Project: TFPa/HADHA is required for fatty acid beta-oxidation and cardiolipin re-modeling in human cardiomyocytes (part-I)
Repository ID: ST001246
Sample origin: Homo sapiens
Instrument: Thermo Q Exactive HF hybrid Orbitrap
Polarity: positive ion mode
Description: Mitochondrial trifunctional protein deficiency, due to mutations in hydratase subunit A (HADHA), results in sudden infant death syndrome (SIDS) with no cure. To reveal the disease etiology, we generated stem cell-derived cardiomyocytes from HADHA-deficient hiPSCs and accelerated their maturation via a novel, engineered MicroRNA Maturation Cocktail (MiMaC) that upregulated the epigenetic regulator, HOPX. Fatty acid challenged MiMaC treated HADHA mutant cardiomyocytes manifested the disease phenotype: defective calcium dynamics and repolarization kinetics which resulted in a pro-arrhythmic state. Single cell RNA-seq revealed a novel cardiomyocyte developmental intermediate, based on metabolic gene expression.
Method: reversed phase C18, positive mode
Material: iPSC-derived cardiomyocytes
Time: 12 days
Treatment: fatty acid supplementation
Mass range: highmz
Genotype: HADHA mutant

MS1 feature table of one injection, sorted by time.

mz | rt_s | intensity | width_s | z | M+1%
1636.8624 | 555 | 1.6e5 | 8 | 1 | 71
1452.1558 | 555 | 1.3e5 | 3 | - | -
1559.9248 | 555 | 1.0e5 | 11 | 1 | 141
1453.0988 | 555 | 9.6e4 | 5 | - | -
1619.8856 | 555 | 9.4e4 | 9 | - | -
1469.1285 | 555 | 6.9e4 | 2 | 1 | 136
1648.8686 | 555 | 6.5e4 | 4 | 1 | 60
1572.8894 | 555 | 6.4e4 | 7 | - | -
1647.3594 | 555 | 6.2e4 | 5 | 1 | 104
1557.4160 | 555 | 5.4e4 | 5 | 2 | 98
1528.4374 | 555 | 5.4e4 | 7 | - | -
1705.8377 | 555 | 4.3e4 | 4 | - | -
1525.4244 | 555 | 4.2e4 | 2 | - | -
1641.8828 | 555 | 4.1e4 | 5 | - | -
1471.2376 | 555 | 4.1e4 | 3 | - | -
1672.8245 | 555 | 3.8e4 | 6 | - | -
1623.3620 | 555 | 3.8e4 | 3 | - | -
1692.8178 | 556 | 9.0e4 | 9 | - | -
1662.8771 | 556 | 8.6e4 | 11 | - | -
1498.4696 | 556 | 8.2e4 | 6 | - | -
1536.4200 | 556 | 6.3e4 | 7 | - | -
1618.3868 | 556 | 6.3e4 | 6 | - | -
1556.9149 | 556 | 6.0e4 | 7 | 1 | 89
1696.8165 | 556 | 6.0e4 | 8 | 1 | 70
1562.4297 | 556 | 5.9e4 | 5 | - | -
1664.8363 | 556 | 5.8e4 | 3 | - | -
1598.8910 | 556 | 5.3e4 | 2 | - | -
1678.3414 | 556 | 4.4e4 | 8 | - | -
1568.4098 | 556 | 4.3e4 | 6 | 1 | 140
1749.7731 | 556 | 4.3e4 | 5 | 1 | 105
1713.8033 | 556 | 4.3e4 | 3 | - | -
1616.3763 | 556 | 4.0e4 | 8 | - | -
1702.8361 | 556 | 4.0e4 | 6 | 1 | 101
1508.9615 | 556 | 2.4e5 | 7 | 2 | 94
1520.4572 | 556 | 2.4e5 | 7 | 2 | 151
1590.4087 | 556 | 1.1e5 | 7 | 1 | 61
1606.3790 | 556 | 1.0e5 | 7 | - | -
1586.9171 | 556 | 7.0e4 | 8 | - | -
1718.8354 | 556 | 6.5e4 | 8 | - | -
1588.8986 | 556 | 5.8e4 | 11 | - | -
1620.3886 | 556 | 5.7e4 | 4 | - | -
1628.8352 | 556 | 4.3e4 | 4 | - | -
1637.3687 | 556 | 3.7e4 | 5 | 2 | 304
1589.9082 | 557 | 1.1e5 | 9 | - | -
1560.4296 | 557 | 1.1e5 | 7 | 2 | 126
1685.3478 | 557 | 6.5e4 | 4 | 1 | 95
1677.8400 | 557 | 6.0e4 | 4 | - | -
1586.3875 | 557 | 5.1e4 | 3 | - | -
1749.3680 | 557 | 4.9e4 | 3 | 1 | 71
1566.9007 | 557 | 4.5e4 | 8 | - | -
1676.3401 | 557 | 4.1e4 | 8 | - | -
1615.3771 | 557 | 3.7e4 | 4 | 2 | 206
1656.8520 | 557 | 3.7e4 | 7 | - | -
1601.3966 | 557 | 4.0e4 | 10 | - | -
1665.8525 | 557 | 3.8e4 | 2 | 1 | 89
1631.3911 | 557 | 3.7e4 | 5 | 1 | 118
1510.9717 | 557 | 6.5e4 | 6 | - | -
1530.9483 | 558 | 1.4e5 | 8 | 2 | 138
1561.4327 | 558 | 1.1e5 | 6 | - | -
1619.3879 | 558 | 6.9e4 | 9 | - | -
1710.3643 | 558 | 5.5e4 | 3 | 1 | 83
1721.8323 | 558 | 5.3e4 | 9 | - | -
1620.8859 | 558 | 4.7e4 | 9 | - | -
1640.8818 | 558 | 4.3e4 | 3 | - | -
1602.9202 | 558 | 2.2e5 | 8 | 1 | 85
1521.4649 | 558 | 1.4e5 | 5 | 1 | 54
1510.4724 | 558 | 1.1e5 | 7 | - | -
1659.8718 | 558 | 1.0e5 | 11 | 1 | 134
1561.9329 | 558 | 9.1e4 | 7 | - | -
1589.4071 | 558 | 8.6e4 | 8 | - | -
1663.8812 | 558 | 6.9e4 | 7 | - | -
1537.9373 | 558 | 6.1e4 | 9 | 1 | 85
1684.3421 | 558 | 5.4e4 | 3 | - | -
1573.4353 | 558 | 5.3e4 | 4 | 1 | 82
1631.8909 | 558 | 5.0e4 | 5 | 1 | 60
1753.7709 | 558 | 5.0e4 | 6 | 1 | 62
1603.4183 | 558 | 4.9e4 | 5 | - | -
1676.8427 | 558 | 4.8e4 | 9 | - | -
1646.3535 | 558 | 4.6e4 | 3 | - | -
1529.4422 | 558 | 4.4e4 | 4 | - | -
1748.3672 | 558 | 4.3e4 | 3 | - | -
1527.9275 | 558 | 4.1e4 | 5 | - | -
1558.4166 | 558 | 3.8e4 | 5 | - | -
1646.8715 | 558 | 3.7e4 | 4 | 1 | 146
1654.8436 | 558 | 3.7e4 | 11 | - | -
1617.8854 | 558 | 6.8e4 | 13 | 1 | 151
1665.4555 | 558 | 6.0e4 | 2 | 1 | 106
1778.7906 | 558 | 4.5e4 | 9 | 1 | 91
1649.3682 | 558 | 4.3e4 | 7 | - | -
1543.9580 | 558 | 4.0e5 | 8 | - | -
1545.9668 | 558 | 2.0e5 | 8 | - | -
1719.8348 | 558 | 8.0e4 | 11 | 1 | 90
1776.7876 | 558 | 4.2e4 | 7 | - | -
1533.9563 | 559 | 5.6e4 | 5 | - | -
1717.8287 | 559 | 5.4e4 | 9 | - | -
1544.9615 | 559 | 3.6e5 | 9 | - | -
1601.9164 | 559 | 1.6e5 | 8 | - | -
1533.4662 | 559 | 8.9e4 | 6 | 1 | 44
1777.7899 | 559 | 4.4e4 | 10 | - | -
1661.3745 | 559 | 3.9e4 | 3 | - | -
1544.4619 | 559 | 6.0e4 | 4 | 1 | 73
1548.9992 | 565 | 9.4e4 | 6 | 1 | 55
1569.9791 | 565 | 8.2e4 | 5 | - | -
1547.9927 | 566 | 1.1e5 | 7 | - | -
1570.9814 | 566 | 7.3e4 | 6 | 1 | 59
1527.0113 | 566 | 1.8e5 | 8 | - | -
1629.9438 | 566 | 4.0e4 | 6 | - | -
1699.3929 | 566 | 3.7e4 | 9 | - | -
1528.0136 | 566 | 1.0e5 | 9 | - | -
1725.4076 | 567 | 5.2e4 | 5 | - | -
1470.9415 | 568 | 7.5e4 | 5 | - | -
1526.8895 | 568 | 3.8e4 | 6 | 1 | 87
1423.9624 | 568 | 3.2e5 | 8 | - | -
1446.9446 | 568 | 1.1e5 | 5 | - | -
1724.4055 | 568 | 4.4e4 | 5 | - | -
1467.9243 | 568 | 1.1e5 | 7 | 1 | 81
1609.8572 | 568 | 7.6e4 | 6 | - | -
1669.8116 | 568 | 5.2e4 | 5 | - | -
1750.4171 | 568 | 4.9e4 | 6 | 1 | 131
1649.3728 | 569 | 5.9e4 | 7 | - | -
1525.8851 | 569 | 3.9e4 | 5 | - | -
1553.9037 | 569 | 1.6e5 | 6 | - | -
1523.4115 | 569 | 6.4e4 | 3 | - | -
1470.4464 | 569 | 5.1e4 | 5 | - | -
1668.8194 | 569 | 3.9e4 | 5 | - | -
1611.8577 | 570 | 8.6e4 | 6 | 1 | 78
1674.3814 | 570 | 6.9e4 | 12 | - | -
1487.9164 | 570 | 5.0e4 | 5 | - | -
1552.4016 | 570 | 4.3e4 | 5 | 1 | 113
1552.9026 | 570 | 2.1e5 | 5 | - | -
1522.4609 | 570 | 5.9e4 | 3 | - | -
1670.8168 | 570 | 5.8e4 | 5 | - | -
1481.9304 | 570 | 4.0e4 | 6 | 2 | 96
1524.9120 | 570 | 3.8e4 | 3 | - | -
1698.8379 | 570 | 3.7e4 | 3 | - | -
1472.4584 | 570 | 1.3e5 | 4 | 1 | 60
1556.9203 | 570 | 5.8e4 | 9 | - | -
1548.4254 | 570 | 5.1e4 | 2 | - | -
1563.4114 | 570 | 4.5e4 | 2 | 1 | 76
1471.4492 | 570 | 4.4e4 | 6 | - | -
1582.3821 | 570 | 4.3e4 | 3 | 1 | 87
1695.8308 | 570 | 1.0e5 | 10 | - | -
1562.9272 | 570 | 7.1e4 | 1 | - | -
1493.4484 | 570 | 7.1e4 | 5 | - | -
1465.9379 | 570 | 5.6e4 | 6 | - | -
1516.4386 | 570 | 4.6e4 | 3 | - | -
1636.3686 | 570 | 4.5e4 | 2 | 1 | 118
1623.3573 | 570 | 4.5e4 | 9 | 2 | 104
1557.4210 | 570 | 4.3e4 | 5 | 1 | 74
1648.8555 | 570 | 4.2e4 | 4 | - | -
1540.9022 | 570 | 4.2e4 | 4 | - | -
1511.9133 | 570 | 3.9e4 | 5 | 2 | 91
1723.8218 | 570 | 3.8e4 | 3 | - | -
1401.9810 | 571 | 4.3e5 | 7 | 1 | 89
1419.0072 | 571 | 3.9e5 | 7 | 1 | 94
1496.4598 | 571 | 2.9e5 | 6 | 2 | 136
1424.9666 | 571 | 2.9e5 | 8 | - | -
1521.0526 | 571 | 2.2e5 | 8 | 1 | 86
1551.8997 | 571 | 1.9e5 | 6 | - | -
1506.9473 | 571 | 1.9e5 | 6 | 2 | 159
1635.8712 | 571 | 1.5e5 | 10 | 1 | 113
1492.9542 | 571 | 1.4e5 | 7 | - | -
1494.4442 | 571 | 1.4e5 | 4 | 1 | 77
1506.0324 | 571 | 1.0e5 | 7 | - | -
1624.3663 | 571 | 9.2e4 | 7 | - | -
1610.8600 | 571 | 8.2e4 | 6 | - | -
1675.3899 | 571 | 8.0e4 | 5 | - | -
1564.8982 | 571 | 7.4e4 | 6 | 2 | 117
1697.8329 | 571 | 7.2e4 | 9 | - | -
1573.8963 | 571 | 7.0e4 | 8 | - | -
1404.9881 | 571 | 6.9e4 | 4 | - | -
1591.9055 | 571 | 6.8e4 | 5 | - | -
1524.4164 | 571 | 6.6e4 | 5 | 1 | 106
1547.0658 | 571 | 6.6e4 | 2 | 1 | 71
1693.8270 | 571 | 6.4e4 | 3 | - | -
1568.8881 | 571 | 6.3e4 | 3 | - | -
1671.8153 | 571 | 5.5e4 | 5 | 1 | 63
1583.8907 | 571 | 5.5e4 | 4 | - | -
1667.8132 | 571 | 5.4e4 | 4 | - | -
1542.4119 | 571 | 5.1e4 | 2 | - | -
1554.4099 | 571 | 5.1e4 | 5 | 2 | 208
1598.3475 | 571 | 4.7e4 | 6 | 1 | 142
1503.9298 | 571 | 4.6e4 | 3 | 2 | 149
1546.9373 | 571 | 4.5e4 | 2 | - | -
1375.9652 | 571 | 4.4e4 | 8 | 1 | 76
1577.4048 | 571 | 4.4e4 | 3 | - | -
1752.7895 | 571 | 4.3e4 | 5 | - | -
1604.3884 | 571 | 4.3e4 | 3 | 1 | 101
1392.9912 | 571 | 4.0e4 | 9 | - | -
1533.9198 | 571 | 4.0e4 | 2 | 1 | 96
1723.8442 | 571 | 4.0e4 | 2 | - | -
1492.4404 | 571 | 3.8e4 | 4 | - | -
1656.8519 | 571 | 3.8e4 | 6 | - | -
1578.4148 | 571 | 1.3e5 | 7 | 1 | 100
1535.9222 | 571 | 9.5e4 | 6 | 2 | 119
1555.9110 | 571 | 9.4e4 | 8 | - | -
1596.8900 | 571 | 6.5e4 | 3 | - | -
1531.0398 | 571 | 6.4e4 | 3 | 1 | 42
1532.4519 | 571 | 5.9e4 | 6 | 2 | 94
1488.9224 | 571 | 5.9e4 | 5 | 1 | 89
1594.3853 | 571 | 5.5e4 | 3 | 2 | 170
1504.9324 | 571 | 5.1e4 | 4 | 2 | 103
1502.4322 | 571 | 5.0e4 | 1 | - | -
1606.8937 | 571 | 4.9e4 | 2 | 2 | 128
1634.3755 | 571 | 4.4e4 | 3 | - | -
1560.9174 | 571 | 3.9e4 | 4 | 2 | 125
1624.8663 | 571 | 3.8e4 | 3 | 1 | 96
1543.1170 | 571 | 3.6e4 | 6 | - | -
1466.9314 | 571 | 5.0e4 | 4 | - | -
1570.8914 | 571 | 4.1e4 | 5 | - | -
1572.8956 | 572 | 7.4e4 | 7 | - | -
1471.1406 | 572 | 5.7e4 | 4 | - | -
1574.9026 | 572 | 5.6e4 | 8 | 2 | 100
1563.9211 | 572 | 4.3e4 | 4 | - | -
1491.4403 | 572 | 3.8e4 | 2 | - | -
1491.9567 | 572 | 1.5e5 | 8 | - | -
1519.4558 | 572 | 8.5e4 | 6 | - | -
1530.0338 | 572 | 5.5e4 | 4 | - | -
1538.4309 | 572 | 5.2e4 | 4 | - | -
1555.4157 | 572 | 4.0e4 | 8 | - | -
1675.8421 | 572 | 3.8e4 | 4 | - | -
1652.8485 | 572 | 3.7e4 | 6 | - | -
1529.9158 | 572 | 4.9e4 | 8 | - | -
1638.3723 | 572 | 4.5e4 | 6 | 1 | 62
1647.8929 | 572 | 3.9e4 | 4 | - | -
1487.4816 | 572 | 6.5e4 | 7 | - | -
1690.8188 | 572 | 3.9e4 | 4 | - | -
1547.4247 | 573 | 4.7e4 | 3 | - | -
1509.9691 | 573 | 4.0e5 | 7 | - | -
1549.4370 | 573 | 1.5e5 | 7 | 2 | 124
1513.9371 | 573 | 1.5e5 | 7 | - | -
1486.9740 | 573 | 1.0e5 | 6 | 1 | 48
1515.9441 | 573 | 1.0e5 | 8 | - | -
1517.4509 | 573 | 9.4e4 | 7 | 1 | 86
1541.1132 | 573 | 7.1e4 | 7 | - | -
1471.2493 | 573 | 6.9e4 | 6 | 1 | 89
1454.2181 | 573 | 6.9e4 | 8 | 1 | 94
1505.9399 | 573 | 5.8e4 | 6 | - | -
1576.4110 | 573 | 5.6e4 | 8 | - | -
1472.1427 | 573 | 5.2e4 | 6 | - | -
1476.2039 | 573 | 4.6e4 | 7 | 1 | 84
1503.4396 | 573 | 4.3e4 | 5 | - | -
1542.9055 | 573 | 3.9e4 | 3 | - | -
1564.4244 | 574 | 3.8e4 | 4 | - | -
1510.4717 | 574 | 2.8e5 | 7 | - | -
1514.9430 | 574 | 1.4e5 | 7 | - | -
1550.9353 | 574 | 9.7e4 | 6 | - | -
1608.3936 | 574 | 7.4e4 | 6 | 1 | 87
1555.1283 | 574 | 5.6e4 | 7 | 1 | 96
1488.4837 | 574 | 4.6e4 | 4 | - | -
1514.4360 | 574 | 4.1e4 | 8 | 1 | 119
1526.4363 | 574 | 4.0e4 | 3 | 1 | 81
1629.8567 | 574 | 3.8e4 | 5 | - | -
1569.4241 | 574 | 3.8e4 | 6 | 1 | 90
1498.4748 | 574 | 4.2e5 | 7 | 1 | 57
1520.4581 | 574 | 3.8e5 | 7 | 1 | 65
1508.9622 | 574 | 3.1e5 | 7 | 2 | 165
1510.9780 | 574 | 2.3e5 | 6 | - | -
1550.4385 | 574 | 1.6e5 | 7 | - | -
1625.3685 | 574 | 1.1e5 | 8 | - | -
1506.4547 | 574 | 9.9e4 | 8 | - | -
1557.9256 | 574 | 7.2e4 | 8 | - | -
1582.9227 | 574 | 7.2e4 | 8 | - | -
1542.1171 | 574 | 7.1e4 | 7 | - | -
1587.9391 | 574 | 6.0e4 | 6 | - | -
1538.9400 | 574 | 5.4e4 | 4 | - | -
1593.4289 | 574 | 5.2e4 | 5 | - | -
1559.4340 | 574 | 5.0e4 | 5 | - | -
1641.8902 | 574 | 4.8e4 | 6 | - | -
1666.8670 | 574 | 4.1e4 | 9 | - | -
1580.4243 | 575 | 9.1e4 | 8 | 2 | 220
1608.8945 | 575 | 6.8e4 | 8 | - | -
1665.8966 | 575 | 6.7e4 | 6 | - | -
1609.8696 | 575 | 4.1e4 | 2 | - | -
1577.9146 | 575 | 4.1e5 | 9 | 1 | 116
1533.4669 | 575 | 1.9e5 | 5 | - | -
1662.8921 | 575 | 1.5e5 | 7 | - | -
1638.8768 | 575 | 1.4e5 | 9 | 1 | 75
1516.9500 | 575 | 1.1e5 | 7 | - | -
1202.3339 | 575 | 1.0e5 | 3 | 1 | 111
1591.4228 | 575 | 9.0e4 | 5 | - | -
1571.8914 | 575 | 8.8e4 | 3 | - | -
1512.9910 | 575 | 8.6e4 | 4 | - | -
1593.8917 | 575 | 8.2e4 | 9 | - | -
1205.3331 | 575 | 7.8e4 | 3 | 1 | 75
1621.4027 | 575 | 7.1e4 | 5 | 1 | 56
1618.9124 | 575 | 6.7e4 | 5 | - | -
1753.7869 | 575 | 5.8e4 | 10 | 1 | 92
1530.9293 | 575 | 5.2e4 | 3 | - | -
1568.9144 | 575 | 5.0e4 | 5 | 1 | 82
1879.4732 | 575 | 4.5e4 | 4 | - | -
1649.8906 | 575 | 3.8e4 | 6 | - | -
1548.4306 | 575 | 3.8e4 | 2 | - | -
1617.3849 | 575 | 3.7e4 | 4 | - | -
1588.4137 | 575 | 3.7e4 | 5 | - | -
1698.8345 | 575 | 4.4e4 | 6 | 1 | 91
1542.9500 | 575 | 3.7e4 | 3 | - | -
1651.8513 | 576 | 4.1e4 | 2 | 2 | 144
1655.8539 | 576 | 3.8e4 | 5 | 1 | 68
1500.4812 | 576 | 5.8e4 | 7 | - | -
1751.7854 | 576 | 4.5e4 | 3 | - | -
1558.9275 | 576 | 4.1e4 | 6 | 1 | 141
1545.9733 | 576 | 4.2e5 | 7 | 1 | 93
1511.4826 | 576 | 2.8e5 | 6 | 1 | 52
1522.4738 | 576 | 2.5e5 | 5 | 1 | 50
1511.9879 | 576 | 2.1e5 | 5 | - | -
1528.0234 | 576 | 1.6e5 | 13 | - | -
1603.9324 | 576 | 1.5e5 | 7 | 1 | 157
1534.4718 | 576 | 1.5e5 | 4 | 1 | 50
1532.9631 | 576 | 1.5e5 | 4 | 1 | 150
1650.3832 | 576 | 1.5e5 | 5 | 1 | 89
1726.4169 | 576 | 1.5e5 | 6 | 1 | 124
1663.8937 | 576 | 1.4e5 | 8 | 1 | 58
1204.3342 | 576 | 1.2e5 | 4 | - | -
1700.4022 | 576 | 1.2e5 | 6 | 1 | 99
1591.9243 | 576 | 1.1e5 | 7 | 1 | 88
1661.8885 | 576 | 1.0e5 | 7 | - | -
1561.9401 | 576 | 9.6e4 | 4 | 2 | 173
1694.8334 | 576 | 9.5e4 | 10 | - | -
1592.4270 | 576 | 9.1e4 | 5 | 2 | 108
1802.4461 | 576 | 9.0e4 | 6 | 1 | 137
1776.4304 | 576 | 8.1e4 | 5 | 1 | 150
1588.9392 | 576 | 7.8e4 | 7 | 1 | 46
1597.9043 | 576 | 7.6e4 | 6 | 1 | 69
1539.9522 | 576 | 7.6e4 | 7 | 1 | 69
1640.8903 | 576 | 7.6e4 | 3 | - | -
1546.4706 | 576 | 7.5e4 | 3 | - | -
1720.8496 | 576 | 7.5e4 | 7 | 1 | 103
1621.9010 | 576 | 7.2e4 | 7 | - | -
1551.4358 | 576 | 7.1e4 | 7 | - | -
1696.8318 | 576 | 7.0e4 | 10 | - | -
1617.9134 | 576 | 6.9e4 | 9 | - | -
1575.4285 | 576 | 6.5e4 | 3 | - | -
1471.1402 | 576 | 6.4e4 | 2 | - | -
1530.4540 | 576 | 6.4e4 | 4 | 1 | 63
1626.3745 | 576 | 5.9e4 | 6 | - | -
1468.0105 | 576 | 5.4e4 | 5 | - | -
1755.7901 | 576 | 5.2e4 | 4 | 1 | 63
1581.4210 | 576 | 5.0e4 | 7 | 2 | 194
1609.8984 | 576 | 5.0e4 | 2 | - | -
1560.4321 | 576 | 5.0e4 | 4 | - | -
1679.8553 | 576 | 5.0e4 | 3 | - | -
1531.9505 | 576 | 4.9e4 | 4 | - | -
1645.9048 | 576 | 4.8e4 | 5 | 1 | 88
1751.4192 | 576 | 4.6e4 | 4 | - | -
1688.8940 | 576 | 4.5e4 | 4 | 1 | 87
1719.8449 | 576 | 4.3e4 | 8 | - | -
1601.9074 | 576 | 4.3e4 | 7 | 2 | 115
1650.8759 | 576 | 4.3e4 | 7 | 2 | 308
1526.4363 | 576 | 4.1e4 | 2 | - | -
1677.8543 | 576 | 3.7e4 | 2 | - | -
1619.9031 | 577 | 6.1e4 | 5 | 2 | 107
1548.9713 | 577 | 5.7e4 | 3 | - | -
1523.0668 | 578 | 2.0e5 | 6 | - | -
1529.0281 | 578 | 1.2e5 | 14 | - | -
1607.9351 | 578 | 4.7e4 | 2 | - | -
1631.9559 | 578 | 4.1e4 | 8 | - | -
1472.9594 | 579 | 6.5e4 | 10 | - | -
1630.9544 | 580 | 4.1e4 | 11 | - | -
1550.0055 | 583 | 6.2e4 | 9 | 1 | 91
1572.9969 | 583 | 4.0e4 | 9 | - | -
1828.4642 | 583 | 9.7e4 | 3 | 1 | 123
1830.4768 | 584 | 2.0e5 | 7 | 1 | 94
1507.0459 | 584 | 1.6e5 | 14 | - | -
1752.4327 | 584 | 1.5e5 | 5 | 1 | 120
1854.4798 | 584 | 1.5e5 | 4 | 1 | 144
1524.0744 | 584 | 1.5e5 | 10 | 1 | 44
1880.4953 | 584 | 1.1e5 | 4 | 1 | 132
1530.0324 | 584 | 5.9e4 | 14 | - | -
1571.9922 | 584 | 4.6e4 | 11 | - | -
1906.5108 | 584 | 4.5e4 | 5 | 1 | 123
1805.4674 | 585 | 2.7e5 | 7 | - | -
1778.4485 | 585 | 2.2e5 | 6 | - | -
1779.4519 | 586 | 2.8e5 | 6 | - | -
1804.4638 | 586 | 2.1e5 | 7 | - | -
1676.4006 | 586 | 1.1e5 | 4 | 1 | 116
1702.4162 | 588 | 2.6e5 | 4 | 1 | 118
1448.9601 | 588 | 7.1e4 | 5 | - | -
1469.9383 | 588 | 8.1e4 | 6 | 1 | 65
1728.4311 | 588 | 4.6e5 | 5 | 1 | 120
1473.9720 | 588 | 3.7e5 | 4 | - | -
1425.9774 | 588 | 2.1e5 | 7 | - | -
1613.8717 | 588 | 5.4e4 | 5 | 1 | 65
1611.8697 | 588 | 4.2e4 | 6 | - | -
1474.9745 | 589 | 3.5e5 | 6 | - | -
1495.9554 | 589 | 3.5e5 | 6 | 1 | 81
1426.9811 | 589 | 1.8e5 | 7 | - | -
1626.3831 | 589 | 1.4e5 | 4 | 1 | 113
1553.9156 | 589 | 1.0e5 | 5 | 1 | 102
1612.8739 | 589 | 5.5e4 | 5 | - | -
1550.3476 | 589 | 4.0e4 | 4 | - | -
1474.4691 | 590 | 3.7e4 | 5 | 1 | 72
1498.4749 | 590 | 6.3e4 | 6 | 1 | 76
1551.3498 | 590 | 4.5e4 | 4 | 1 | 63
1395.0060 | 590 | 4.2e4 | 6 | 1 | 99
1485.9664 | 590 | 4.3e4 | 4 | 1 | 113
1377.9790 | 591 | 5.0e4 | 6 | 1 | 91
1421.0220 | 591 | 3.8e5 | 6 | 1 | 78
1403.9954 | 591 | 3.7e5 | 6 | 1 | 87
1652.3991 | 591 | 3.6e5 | 4 | 1 | 111
